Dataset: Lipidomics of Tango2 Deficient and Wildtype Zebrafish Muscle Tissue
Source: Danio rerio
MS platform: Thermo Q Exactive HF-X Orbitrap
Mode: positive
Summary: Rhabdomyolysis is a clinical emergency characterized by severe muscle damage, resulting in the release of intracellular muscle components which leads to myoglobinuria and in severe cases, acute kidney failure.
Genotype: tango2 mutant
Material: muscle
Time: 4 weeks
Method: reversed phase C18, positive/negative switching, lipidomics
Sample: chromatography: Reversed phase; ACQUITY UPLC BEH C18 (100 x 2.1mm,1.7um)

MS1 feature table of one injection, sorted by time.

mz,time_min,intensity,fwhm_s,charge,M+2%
947.8046,15.55,4.6e6,9,-,-
673.5884,15.55,4.5e6,5,-,-
643.5671,15.55,4.0e6,9,1,-
1001.0753,15.55,3.7e6,7,1,-
1315.2604,15.55,3.6e6,5,1,-
1734.5183,15.55,3.0e6,5,-,-
1326.2812,15.55,2.4e6,5,1,-
1066.1267,15.55,2.4e6,12,1,-
1080.8964,15.55,2.3e6,15,-,-
675.6788,15.55,1.9e6,5,-,-
283.2829,15.55,1.1e6,128,-,-
559.4728,15.55,1.1e6,11,-,-
992.8661,15.57,1.6e7,9,1,-
997.8208,15.57,2.5e6,5,1,-
666.6583,15.57,1.2e6,129,-,-
966.8504,15.59,2.0e7,7,1,-
621.5826,15.59,6.6e6,13,-,-
971.8022,15.59,2.0e6,15,1,-
758.5710,15.59,1.1e6,35,-,-
968.8639,15.61,1.4e7,11,1,22
1018.8825,15.61,7.3e6,8,1,-
1870.5082,15.61,3.2e6,13,-,-
949.8172,15.61,1.8e6,15,-,-
1142.9023,15.61,1.4e6,12,1,-
1874.5044,15.61,1.3e6,23,-,-
925.7636,15.64,2.4e7,9,1,27
659.5981,15.64,1.8e7,12,1,-
960.8577,15.64,1.5e7,9,1,19
893.8146,15.64,1.3e7,7,1,22
702.6231,15.64,5.9e6,367,-,-
887.8084,15.64,5.0e6,7,-,-
947.8861,15.64,3.3e6,8,1,-
963.8302,15.64,2.8e6,17,-,-
988.9314,15.64,1.6e6,7,-,-
1092.8916,15.64,1.1e6,12,-,-
899.7474,15.66,2.3e7,8,1,23
935.8047,15.66,2.2e7,9,1,31
958.8739,15.66,2.0e7,15,1,-
934.8414,15.66,1.6e7,8,1,18
629.5515,15.66,1.5e7,11,1,-
